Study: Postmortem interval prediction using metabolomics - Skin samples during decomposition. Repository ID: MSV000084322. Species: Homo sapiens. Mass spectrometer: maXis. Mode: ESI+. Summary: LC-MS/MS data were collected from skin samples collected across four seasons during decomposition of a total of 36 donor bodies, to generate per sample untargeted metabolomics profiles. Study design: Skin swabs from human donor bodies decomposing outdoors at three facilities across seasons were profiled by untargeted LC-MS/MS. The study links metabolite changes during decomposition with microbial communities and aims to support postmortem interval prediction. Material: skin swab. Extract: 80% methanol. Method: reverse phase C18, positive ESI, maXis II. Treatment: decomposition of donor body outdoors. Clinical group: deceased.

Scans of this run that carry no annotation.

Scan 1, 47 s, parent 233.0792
233.0788 100
218.0634 11
167.0778 8
161.9663 8
168.1384 7
178.9809 7
159.0371 4
197.0126 4
160.9843 2

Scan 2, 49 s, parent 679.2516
365.1307 100
337.1012 62
366.1433 20
338.1056 19
365.0640 11
365.0326 7
338.0436 4
365.1841 4
366.0986 4
339.1129 4
335.1493 3
363.2770 3
363.9389 3
471.0789 2
341.1239 2
383.0972 2

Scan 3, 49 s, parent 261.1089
261.1050 100
237.0591 6
191.1317 5
130.0829 4
186.9430 4
233.0611 3
112.9349 2

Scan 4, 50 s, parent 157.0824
157.0858 100
106.9845 11
123.0017 4

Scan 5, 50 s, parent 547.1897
337.1024 100
233.0781 20
338.1013 17
283.0211 6
233.0399 5
338.0581 4
411.1073 3
336.7955 2
327.0128 2
340.4125 2
365.1515 2
340.1169 2

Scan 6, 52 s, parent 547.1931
337.1047 100
338.1024 19
233.0780 16
338.0533 5
258.0612 3
487.0414 2
415.1418 2
278.8308 2
337.2051 2
418.1170 2

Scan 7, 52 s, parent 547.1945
337.1027 100
338.1093 18
233.0776 15
234.0808 6
339.1147 4
339.0937 4
214.0459 3
178.9987 3
261.0979 3
365.1066 2
161.9904 2
337.2924 2
365.1357 2

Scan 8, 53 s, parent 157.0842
157.0835 100
154.3163 14

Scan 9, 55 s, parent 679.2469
365.1352 100
337.1037 61
366.1353 30
338.1021 13
367.1272 4
338.0165 4
395.0540 4
325.2190 3
367.1613 3
243.0957 2
339.8018 2
366.0524 2

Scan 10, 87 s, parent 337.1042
334.2278 100

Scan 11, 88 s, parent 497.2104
337.1059 100
338.1095 48
337.0647 24
339.0869 13
338.0785 10
100.9403 10
261.1139 10
337.0248 8
387.0628 5
261.1803 4
339.1751 4

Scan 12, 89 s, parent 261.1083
258.7462 100

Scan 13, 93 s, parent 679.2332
365.1351 100
337.1079 31
366.1407 19
338.1216 12
367.1147 6
366.0589 5
337.8774 5
465.5038 5
365.0392 4
417.0250 4
339.1092 3
456.3133 3
338.0728 3
336.9949 3
363.9691 2

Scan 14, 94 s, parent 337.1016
337.1001 100
337.1731 12
336.9940 10
335.6532 6

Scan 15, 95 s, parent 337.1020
337.1004 100
211.0850 10
239.1801 9

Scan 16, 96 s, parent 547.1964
337.1053 100
234.0819 11
338.1199 11
233.0826 11
271.0914 9
407.0482 9
352.1805 9
464.2975 9
282.0173 8
268.1707 8
337.0002 7
444.9790 6
338.0949 5
337.0384 4
223.8379 3

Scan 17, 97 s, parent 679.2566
337.1045 100
365.1352 100
366.1438 47
366.1130 27
367.1169 13
338.1105 12
387.0115 12
167.0751 11
338.0847 10
338.0580 9
233.0768 8
663.0656 8
365.0096 8
379.9429 8
493.1873 8
213.0622 7
413.0556 6
364.7072 6
316.9872 6
338.0266 5
339.1139 5
532.3039 5
473.0613 5
485.0345 5
413.2577 4
662.1811 4
290.8544 3
336.9578 3

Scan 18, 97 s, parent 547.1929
337.1000 100
338.1083 35
337.0379 24
339.1197 17
233.0857 12
339.0966 9
283.0411 8
339.2163 8
234.0884 8
223.0245 6
336.3535 6
337.8199 4
442.6739 4

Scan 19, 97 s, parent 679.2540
365.1341 100
337.1035 40
366.1386 27
338.1074 13
338.0763 10
337.0547 9
367.1466 8
339.0965 7
487.0491 6
355.1187 6
432.0006 5
335.1259 5
658.1945 5
451.9492 5
195.0539 4
439.0818 4
539.0271 4
438.0625 3
615.1450 3
560.2218 3

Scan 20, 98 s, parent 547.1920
337.1053 100
233.0831 35
337.0410 15
233.0537 11
169.0820 10
339.0727 9
337.1581 7
234.0732 7
365.1211 6
513.1195 6
338.1183 5
358.8605 5
340.3035 3

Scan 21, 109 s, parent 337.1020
337.0984 100
299.0302 3
205.0126 3
330.7336 3
113.9597 2

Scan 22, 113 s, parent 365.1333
337.2008 100
363.0787 51
185.1484 49

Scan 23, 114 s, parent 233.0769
233.0784 100

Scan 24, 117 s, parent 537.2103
337.0997 100
338.1075 25
225.1090 18
291.0865 15
338.0522 13
336.8786 9
226.1169 9
337.0010 8
320.1146 6
351.0647 6
225.0139 6
365.0627 5
357.1223 4
106.8712 3
120.9882 3
268.9921 3
363.0596 3

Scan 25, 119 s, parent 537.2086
337.1036 100
225.1084 20
338.0980 15
337.0644 11
223.0831 9
339.1380 9
441.0764 7
335.2415 6
110.0688 6
269.0953 5
337.0029 4
325.2126 4
367.1398 3
339.8805 2
263.1182 2

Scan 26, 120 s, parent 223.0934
223.0928 100
173.3178 22

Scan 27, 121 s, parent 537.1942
337.1054 100
338.1017 31
225.1040 27
297.1306 26
338.0701 18
325.2017 17
366.1451 17
303.0811 16
304.1104 16
490.3857 14
365.1317 14
223.0827 12
370.0845 12
435.1199 12
341.1433 10
365.0981 9
291.0804 6
265.2552 5
481.2617 5
337.3862 3

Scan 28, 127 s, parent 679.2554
365.1349 100
337.1030 46
366.1373 20
338.1055 15
365.0829 12
337.0487 7
366.0938 5
336.9980 3
367.1368 3
328.1448 2
293.0630 2
201.1210 2

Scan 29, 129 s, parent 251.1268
251.1277 100
183.0824 4

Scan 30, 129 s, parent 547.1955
337.1066 100
233.0806 31
338.1143 27
339.1139 13
337.0581 10
337.0114 7
142.0339 6
197.0782 6
367.0940 5
211.0510 5
261.0876 5
315.1070 4
355.1357 4
234.0708 4
347.0872 4
209.0805 4
363.0841 3
343.0906 3
371.1411 3
338.0288 3
366.1491 3
397.2053 3
367.1379 3
425.0698 2
511.0882 2
336.9744 2
405.1396 2
